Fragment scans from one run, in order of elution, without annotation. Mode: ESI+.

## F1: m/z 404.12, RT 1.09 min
56.966 : 11
75.028 : 24
149.047 : 100
150.046 : 24
151.026 : 47
151.043 : 15
167.057 : 15
360.241 : 30
361.243 : 27
372.101 : 13

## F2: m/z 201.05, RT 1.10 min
55.056 : 4
56.966 : 100
67.056 : 16
69.071 : 5
80.051 : 8
81.072 : 19
84.961 : 4
89.976 : 5
95.087 : 13
108.046 : 68

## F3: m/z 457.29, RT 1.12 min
56.966 : 78
70.067 : 13
86.098 : 11
91.056 : 12
295.197 : 100
296.202 : 11
313.209 : 37
319.197 : 13
415.241 : 25
415.302 : 22

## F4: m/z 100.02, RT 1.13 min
55.056 : 8
56.966 : 100
72.881 : 3
74.906 : 3
81.059 : 4
83.087 : 15
93.059 : 6

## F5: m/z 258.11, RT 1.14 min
56.966 : 43
57.071 : 8
75.028 : 14
81.071 : 8
84.961 : 100
95.087 : 8
104.109 : 8
131.040 : 13
189.082 : 20
217.077 : 51

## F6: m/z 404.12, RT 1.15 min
56.966 : 18
75.028 : 40
149.047 : 100
150.047 : 25
151.026 : 75
151.043 : 15
152.026 : 22
360.241 : 37
361.243 : 31
372.101 : 26

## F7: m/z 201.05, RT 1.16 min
56.966 : 100
67.056 : 20
69.071 : 9
80.051 : 12
81.072 : 20
84.961 : 9
93.059 : 3
93.071 : 7
95.087 : 10
108.046 : 72

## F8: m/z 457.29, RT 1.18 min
56.966 : 91
70.067 : 38
84.082 : 26
91.056 : 12
295.197 : 100
313.210 : 34
319.197 : 12
415.242 : 18
415.303 : 24
416.306 : 11

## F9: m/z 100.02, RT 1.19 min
55.056 : 9
56.966 : 100
83.087 : 12
84.053 : 6
89.971 : 6

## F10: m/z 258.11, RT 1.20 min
56.966 : 32
57.071 : 6
67.056 : 5
75.028 : 13
76.041 : 11
84.961 : 100
104.109 : 16
131.040 : 12
189.083 : 14
217.077 : 42

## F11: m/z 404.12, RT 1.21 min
56.966 : 22
75.028 : 23
149.047 : 100
150.047 : 32
151.026 : 66
152.026 : 19
360.240 : 28
361.244 : 31
362.240 : 16
372.101 : 17

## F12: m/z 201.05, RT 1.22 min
55.056 : 5
56.966 : 100
67.056 : 16
69.071 : 6
80.051 : 6
81.071 : 15
84.961 : 12
95.087 : 6
108.046 : 60
113.877 : 5

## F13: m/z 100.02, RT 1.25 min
53.014 : 5
55.056 : 13
56.966 : 100
72.879 : 6
83.087 : 28
86.089 : 6
89.972 : 8

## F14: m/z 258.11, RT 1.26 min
56.966 : 33
75.028 : 14
76.041 : 15
84.961 : 100
95.087 : 6
104.109 : 24
129.024 : 7
131.040 : 15
189.083 : 19
217.077 : 52

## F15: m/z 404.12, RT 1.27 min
56.966 : 13
70.067 : 13
75.028 : 14
149.047 : 100
150.047 : 26
151.026 : 41
360.242 : 49
361.244 : 51
362.240 : 15
372.103 : 27

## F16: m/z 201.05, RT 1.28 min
56.966 : 93
67.056 : 23
80.051 : 18
81.071 : 8
84.961 : 16
88.077 : 6
108.046 : 100
113.966 : 7
114.950 : 9
137.966 : 16

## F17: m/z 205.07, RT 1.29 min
55.936 : 4
56.966 : 35
57.071 : 23
84.961 : 5
85.030 : 8
89.975 : 4
100.993 : 6
121.030 : 14
131.004 : 6
149.025 : 100

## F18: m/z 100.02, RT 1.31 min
55.056 : 20
56.966 : 100
58.067 : 7
59.051 : 4
59.062 : 4
69.035 : 6
81.071 : 5
83.087 : 25
93.059 : 7

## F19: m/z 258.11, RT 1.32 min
56.966 : 25
75.028 : 8
76.041 : 11
84.961 : 100
104.109 : 11
129.025 : 4
131.040 : 14
189.082 : 18
217.077 : 56
218.083 : 4

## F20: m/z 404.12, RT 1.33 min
56.966 : 17
70.067 : 14
149.047 : 100
150.046 : 32
151.026 : 52
151.044 : 19
167.058 : 14
360.242 : 18
361.243 : 30
372.101 : 16

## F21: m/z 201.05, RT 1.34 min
56.966 : 72
67.056 : 17
80.051 : 18
81.071 : 12
84.961 : 36
88.077 : 8
95.087 : 11
101.952 : 17
108.046 : 100
113.966 : 15

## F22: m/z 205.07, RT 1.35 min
56.967 : 28
56.969 : 4
57.071 : 25
84.961 : 16
85.030 : 9
89.975 : 4
121.031 : 7
128.952 : 4
145.020 : 7
149.025 : 100

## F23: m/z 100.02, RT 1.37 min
55.056 : 7
56.966 : 100
59.062 : 7
72.879 : 6
72.883 : 7
83.087 : 13
89.977 : 7

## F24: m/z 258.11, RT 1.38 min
56.966 : 22
75.028 : 7
76.041 : 8
84.961 : 100
129.024 : 9
131.040 : 16
189.081 : 14
217.077 : 44

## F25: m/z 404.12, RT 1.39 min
56.966 : 21
70.067 : 22
149.047 : 100
150.047 : 39
151.026 : 56
151.044 : 22
152.027 : 29
214.921 : 24
360.242 : 35
361.243 : 47

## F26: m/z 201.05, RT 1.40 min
56.966 : 49
72.939 : 12
80.051 : 18
84.961 : 43
88.078 : 21
101.952 : 15
108.046 : 100
113.965 : 15
114.950 : 12
137.966 : 13

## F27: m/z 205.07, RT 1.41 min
55.936 : 5
56.966 : 34
57.071 : 23
65.040 : 4
84.961 : 16
85.030 : 8
113.966 : 5
121.030 : 15
145.019 : 5
149.025 : 100

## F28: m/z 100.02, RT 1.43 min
55.056 : 12
56.966 : 100
72.882 : 4
83.087 : 22

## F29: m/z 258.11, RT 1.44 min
56.966 : 16
76.041 : 7
84.961 : 100
104.109 : 6
131.040 : 7
189.082 : 9
198.943 : 13
216.953 : 13
217.077 : 30

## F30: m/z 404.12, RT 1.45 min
84.961 : 20
149.047 : 100
150.046 : 27
151.026 : 51
151.044 : 16
152.026 : 16
167.057 : 14
360.241 : 46
361.243 : 56
362.241 : 21

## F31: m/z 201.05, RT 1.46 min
56.966 : 45
80.051 : 17
84.961 : 74
88.077 : 24
101.952 : 30
108.046 : 100
113.965 : 21
114.950 : 15
137.966 : 15
161.014 : 24

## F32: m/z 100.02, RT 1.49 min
56.966 : 100
82.015 : 27
83.087 : 3

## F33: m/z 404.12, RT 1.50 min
56.966 : 17
84.961 : 100
149.047 : 63
151.026 : 19
158.930 : 60
186.925 : 24
214.920 : 87
232.931 : 20
360.241 : 28
361.243 : 25

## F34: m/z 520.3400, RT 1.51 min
56.966 : 18
70.067 : 11
75.028 : 10
84.083 : 10
84.961 : 81
110.073 : 21
158.930 : 68
186.925 : 32
214.920 : 100
232.932 : 24

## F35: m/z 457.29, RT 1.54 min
56.966 : 17
75.028 : 18
84.961 : 100
158.930 : 67
186.925 : 43
214.920 : 93
228.938 : 13
232.931 : 21
244.916 : 13
272.911 : 14

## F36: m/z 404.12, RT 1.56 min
56.966 : 9
84.961 : 68
149.047 : 28
151.026 : 14
158.930 : 67
176.940 : 7
186.925 : 24
214.920 : 100
232.930 : 20
344.877 : 15

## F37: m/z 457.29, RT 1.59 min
56.966 : 13
75.028 : 12
84.961 : 81
158.930 : 64
186.925 : 33
198.943 : 5
214.920 : 100
216.954 : 6
232.931 : 23
272.911 : 12

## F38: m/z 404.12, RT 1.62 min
56.966 : 8
84.962 : 56
149.047 : 18
158.930 : 59
186.925 : 29
214.920 : 100
232.931 : 24
344.878 : 16
360.240 : 9
361.244 : 9

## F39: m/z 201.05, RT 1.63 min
56.966 : 23
57.071 : 6
80.051 : 20
84.961 : 58
88.077 : 5
93.059 : 7
101.952 : 9
108.046 : 100
161.015 : 5
181.908 : 5

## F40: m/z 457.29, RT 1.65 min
56.966 : 12
70.067 : 9
84.082 : 7
84.961 : 99
158.930 : 64
176.941 : 8
186.925 : 41
214.920 : 100
232.931 : 25
455.506 : 9

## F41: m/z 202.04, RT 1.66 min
56.966 : 18
80.051 : 20
84.961 : 62
85.015 : 38
101.952 : 7
103.026 : 9
108.046 : 100
129.042 : 9
161.014 : 8
175.084 : 30

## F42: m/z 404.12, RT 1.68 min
56.966 : 11
84.961 : 68
149.047 : 20
151.026 : 12
158.930 : 63
186.925 : 28
214.920 : 100
232.930 : 21
344.877 : 14
360.240 : 9

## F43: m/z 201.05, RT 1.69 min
56.966 : 7
64.925 : 5
80.051 : 11
84.961 : 17
108.046 : 100
190.018 : 7

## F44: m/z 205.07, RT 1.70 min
56.966 : 100
84.961 : 75
85.030 : 24
87.013 : 29
100.993 : 39
145.019 : 54
149.025 : 71
163.030 : 28
187.035 : 58
205.071 : 62

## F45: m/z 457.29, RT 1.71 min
72.879 : 8
84.082 : 9
84.961 : 96
110.073 : 10
113.876 : 8
158.930 : 61
186.926 : 37
214.920 : 100
232.931 : 10
384.771 : 10

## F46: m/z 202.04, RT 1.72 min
56.966 : 24
80.051 : 20
84.961 : 59
85.015 : 32
101.952 : 9
103.026 : 9
108.046 : 100
129.042 : 8
161.014 : 7
175.084 : 19

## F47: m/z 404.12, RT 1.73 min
56.966 : 14
84.961 : 61
149.047 : 40
150.046 : 12
151.026 : 16
158.930 : 64
186.925 : 34
214.920 : 100
232.930 : 23
344.879 : 15

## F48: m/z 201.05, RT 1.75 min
56.966 : 7
57.071 : 4
80.051 : 23
84.961 : 26
93.059 : 4
101.952 : 7
108.046 : 100
156.082 : 4
161.014 : 5
184.079 : 5

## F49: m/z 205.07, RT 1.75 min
56.966 : 100
57.071 : 14
84.962 : 79
100.993 : 35
145.019 : 59
149.025 : 99
164.972 : 15
177.082 : 26
187.035 : 66
205.071 : 41

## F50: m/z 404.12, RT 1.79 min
56.966 : 20
84.961 : 78
149.047 : 58
151.026 : 29
158.930 : 68
186.925 : 34
214.920 : 100
232.930 : 28
360.242 : 21
361.244 : 21

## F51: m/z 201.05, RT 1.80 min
56.966 : 12
57.071 : 7
80.051 : 12
84.962 : 47
89.975 : 7
101.952 : 12
107.864 : 6
108.046 : 100
161.015 : 9
161.879 : 7

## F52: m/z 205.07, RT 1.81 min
56.966 : 92
57.071 : 21
84.962 : 59
87.013 : 12
98.977 : 21
100.993 : 25
145.019 : 32
149.025 : 100
163.030 : 11
187.035 : 58

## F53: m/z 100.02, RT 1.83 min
55.056 : 4
56.966 : 100
82.015 : 13
83.087 : 4
89.977 : 3

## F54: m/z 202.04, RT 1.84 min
56.966 : 40
80.051 : 24
84.961 : 100
85.015 : 45
101.952 : 54
103.026 : 10
108.046 : 99
113.876 : 9
161.014 : 25
175.084 : 30

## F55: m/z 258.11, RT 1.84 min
56.966 : 9
84.961 : 100
102.972 : 3
131.040 : 5
189.082 : 5
198.942 : 19
216.953 : 22
217.077 : 19

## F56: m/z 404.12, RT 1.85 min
56.966 : 23
84.961 : 57
149.047 : 59
150.047 : 24
151.026 : 33
158.930 : 52
186.925 : 27
214.920 : 100
232.931 : 23
361.242 : 28

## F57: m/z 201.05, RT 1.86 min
56.966 : 19
80.051 : 19
81.072 : 6
84.961 : 54
88.077 : 7
101.952 : 29
108.046 : 100
141.024 : 5
161.015 : 10
168.154 : 5

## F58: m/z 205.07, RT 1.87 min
56.966 : 51
57.071 : 13
84.961 : 44
113.871 : 9
121.030 : 8
145.020 : 15
149.025 : 100
164.972 : 10
187.035 : 35
188.037 : 10

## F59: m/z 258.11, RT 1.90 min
56.966 : 14
84.961 : 100
98.977 : 3
104.109 : 5
129.024 : 4
131.040 : 6
189.082 : 7
198.942 : 11
216.953 : 13
217.077 : 23

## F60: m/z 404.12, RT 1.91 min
56.966 : 20
84.962 : 38
149.047 : 100
150.047 : 28
151.026 : 41
151.044 : 17
158.930 : 25
214.920 : 42
360.239 : 25
361.242 : 41

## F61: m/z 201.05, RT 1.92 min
56.966 : 35
80.051 : 22
84.961 : 34
85.030 : 15
88.077 : 20
98.977 : 46
101.952 : 19
108.046 : 100
110.977 : 19
161.014 : 14

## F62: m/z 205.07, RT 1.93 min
56.966 : 46
57.071 : 20
84.962 : 26
100.993 : 10
121.030 : 14
145.019 : 23
149.025 : 100
163.030 : 9
187.035 : 20
205.073 : 20

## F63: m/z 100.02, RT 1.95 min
55.056 : 13
56.966 : 100
83.087 : 10

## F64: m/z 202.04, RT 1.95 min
56.966 : 33
80.051 : 10
84.961 : 76
85.015 : 18
98.977 : 29
101.951 : 43
108.046 : 100
110.977 : 8
161.014 : 24
175.084 : 10

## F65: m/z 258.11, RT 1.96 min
56.966 : 22
84.961 : 100
85.030 : 9
98.977 : 13
104.109 : 20
129.024 : 6
131.040 : 6
173.051 : 6
189.082 : 11
217.078 : 24

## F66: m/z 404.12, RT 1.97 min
84.961 : 20
149.047 : 100
150.048 : 27
151.026 : 65
151.044 : 12
152.026 : 12
167.057 : 11
214.920 : 9
360.242 : 29
361.244 : 33

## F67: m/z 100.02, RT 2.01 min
55.056 : 18
56.966 : 100
69.035 : 5
81.071 : 5
82.016 : 4
83.051 : 3
83.087 : 11
93.059 : 3

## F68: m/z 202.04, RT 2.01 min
56.966 : 26
69.035 : 16
80.051 : 16
84.962 : 56
98.977 : 65
108.046 : 100
110.977 : 15

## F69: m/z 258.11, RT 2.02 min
56.966 : 34
69.035 : 20
84.961 : 100
85.030 : 33
97.030 : 30
98.977 : 35
104.109 : 95
217.078 : 31
233.073 : 22
258.113 : 21

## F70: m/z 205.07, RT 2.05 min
56.966 : 13
57.071 : 21
84.046 : 6
98.977 : 13
113.871 : 5
121.030 : 7
149.025 : 100
151.180 : 5
175.867 : 6
205.071 : 86

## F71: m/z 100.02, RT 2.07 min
55.056 : 17
56.966 : 100
69.035 : 6
81.071 : 6
82.016 : 3
83.051 : 3
83.087 : 16
93.059 : 3

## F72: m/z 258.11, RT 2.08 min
56.966 : 34
69.035 : 27
84.961 : 53
85.030 : 33
86.098 : 19
97.030 : 34
98.977 : 34
104.109 : 100
217.078 : 21
258.113 : 20

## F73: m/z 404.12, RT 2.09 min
97.030 : 12
98.977 : 23
149.047 : 100
150.047 : 36
151.026 : 39
151.044 : 12
167.058 : 20
360.241 : 60
361.243 : 56
362.242 : 32

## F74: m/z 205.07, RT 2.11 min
56.966 : 9
57.071 : 16
65.040 : 5
84.962 : 5
97.030 : 6
131.063 : 10
149.025 : 70
177.030 : 100
178.035 : 20
205.071 : 29

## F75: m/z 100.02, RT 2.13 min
55.056 : 20
56.966 : 100
59.051 : 6
69.035 : 6
81.072 : 10
82.015 : 6
83.051 : 8
83.087 : 15
93.059 : 5

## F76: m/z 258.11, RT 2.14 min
56.966 : 40
69.035 : 28
84.961 : 65
85.030 : 37
97.030 : 44
98.977 : 30
104.109 : 100
132.960 : 27
217.078 : 28
233.073 : 25

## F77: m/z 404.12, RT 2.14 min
97.030 : 11
98.977 : 12
149.047 : 100
150.047 : 27
151.026 : 50
151.044 : 17
152.026 : 10
360.241 : 32
361.244 : 34
362.242 : 10

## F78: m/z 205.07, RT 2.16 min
92.051 : 4
131.062 : 16
149.025 : 19
177.030 : 100
178.033 : 16

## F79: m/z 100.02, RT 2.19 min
55.056 : 20
56.966 : 100
58.067 : 5
59.051 : 7
69.035 : 7
71.051 : 4
81.072 : 12
83.051 : 7
83.087 : 26

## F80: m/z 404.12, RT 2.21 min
97.030 : 15
149.047 : 100
150.047 : 27
151.026 : 65
151.044 : 20
152.026 : 19
153.023 : 13
360.242 : 20
361.244 : 33
372.099 : 7

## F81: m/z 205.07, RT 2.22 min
56.966 : 10
57.071 : 10
65.040 : 7
72.880 : 6
113.965 : 6
121.030 : 13
131.062 : 11
149.025 : 60
177.030 : 100
178.033 : 8

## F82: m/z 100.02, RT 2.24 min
55.056 : 25
56.966 : 100
69.035 : 4
81.071 : 4
83.051 : 6
83.087 : 18
93.059 : 3

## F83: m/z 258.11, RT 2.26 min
56.966 : 53
75.028 : 15
76.041 : 13
84.961 : 100
97.030 : 11
98.977 : 28
104.109 : 42
110.977 : 12
131.040 : 12
217.077 : 35

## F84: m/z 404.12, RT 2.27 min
75.028 : 10
149.047 : 100
150.048 : 35
151.026 : 75
151.044 : 23
152.026 : 11
167.057 : 11
169.037 : 11
360.242 : 23
361.245 : 31

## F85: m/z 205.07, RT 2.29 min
56.966 : 15
57.071 : 16
84.962 : 7
85.030 : 4
89.975 : 4
98.977 : 6
100.993 : 4
149.025 : 100
177.030 : 45
205.071 : 13

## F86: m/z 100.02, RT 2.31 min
50.003 : 4
50.035 : 4
55.056 : 22
56.966 : 100
65.068 : 6
72.882 : 6
81.072 : 8
83.087 : 25

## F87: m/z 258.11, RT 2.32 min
56.966 : 47
69.035 : 9
76.041 : 13
84.961 : 100
85.030 : 8
98.977 : 14
104.109 : 32
131.040 : 9
217.077 : 55
217.993 : 9

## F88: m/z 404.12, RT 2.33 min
84.962 : 8
149.047 : 100
150.046 : 29
151.026 : 50
151.044 : 17
167.058 : 15
169.038 : 9
360.241 : 29
361.243 : 37
362.243 : 9

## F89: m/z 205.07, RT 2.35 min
56.966 : 16
57.071 : 16
84.961 : 12
113.966 : 11
121.030 : 11
131.062 : 8
149.025 : 100
177.030 : 46
178.034 : 7
205.071 : 10

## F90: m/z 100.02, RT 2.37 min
55.056 : 28
56.966 : 100
58.030 : 7
80.949 : 6
83.051 : 8
83.087 : 16

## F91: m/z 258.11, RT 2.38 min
56.966 : 33
72.939 : 7
75.028 : 12
84.961 : 100
85.030 : 6
104.109 : 32
131.040 : 8
150.985 : 6
189.082 : 7
217.077 : 47

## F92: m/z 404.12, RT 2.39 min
97.030 : 4
149.047 : 100
150.046 : 35
151.026 : 44
151.043 : 23
152.027 : 13
167.058 : 6
360.242 : 20
361.243 : 19
362.241 : 11

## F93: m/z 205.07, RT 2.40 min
56.966 : 5
57.071 : 21
72.939 : 8
84.961 : 8
113.875 : 5
113.966 : 6
121.030 : 9
149.025 : 100
173.173 : 5
177.030 : 47

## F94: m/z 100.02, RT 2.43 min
55.056 : 87
56.966 : 100
58.030 : 19
69.035 : 18
72.879 : 16
72.883 : 16
81.072 : 24
83.051 : 25
83.087 : 72
89.976 : 25

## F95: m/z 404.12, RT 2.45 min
97.030 : 8
149.047 : 100
150.046 : 36
151.026 : 48
151.043 : 20
152.026 : 9
167.057 : 11
360.242 : 24
361.244 : 30
362.241 : 12

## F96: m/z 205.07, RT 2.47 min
56.966 : 8
57.071 : 15
113.876 : 7
113.966 : 7
121.031 : 10
131.062 : 7
149.025 : 100
150.029 : 6
177.030 : 60
193.898 : 6

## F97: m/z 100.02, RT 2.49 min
55.056 : 85
56.966 : 100
58.030 : 24
58.067 : 19
59.051 : 25
69.035 : 29
71.051 : 23
81.072 : 35
83.051 : 47
83.087 : 72

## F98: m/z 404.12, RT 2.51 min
97.030 : 8
149.047 : 100
150.047 : 25
151.026 : 64
151.044 : 17
167.058 : 8
169.037 : 8
360.242 : 33
361.243 : 42
362.241 : 8

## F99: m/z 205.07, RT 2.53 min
57.071 : 27
72.939 : 6
84.961 : 6
89.975 : 7
121.030 : 6
131.062 : 19
149.025 : 97
177.030 : 100
178.034 : 10
193.799 : 6

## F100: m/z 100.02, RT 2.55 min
55.056 : 79
56.966 : 100
57.035 : 8
58.030 : 11
69.035 : 20
71.051 : 12
72.881 : 11
81.072 : 22
83.051 : 23
83.087 : 51

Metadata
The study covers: Bacteria, Fungi
Acquired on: Q Exactive Plus
Material: building material coupon swab
Setting: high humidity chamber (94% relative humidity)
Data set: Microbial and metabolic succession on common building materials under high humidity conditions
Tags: metabolomics, built environment
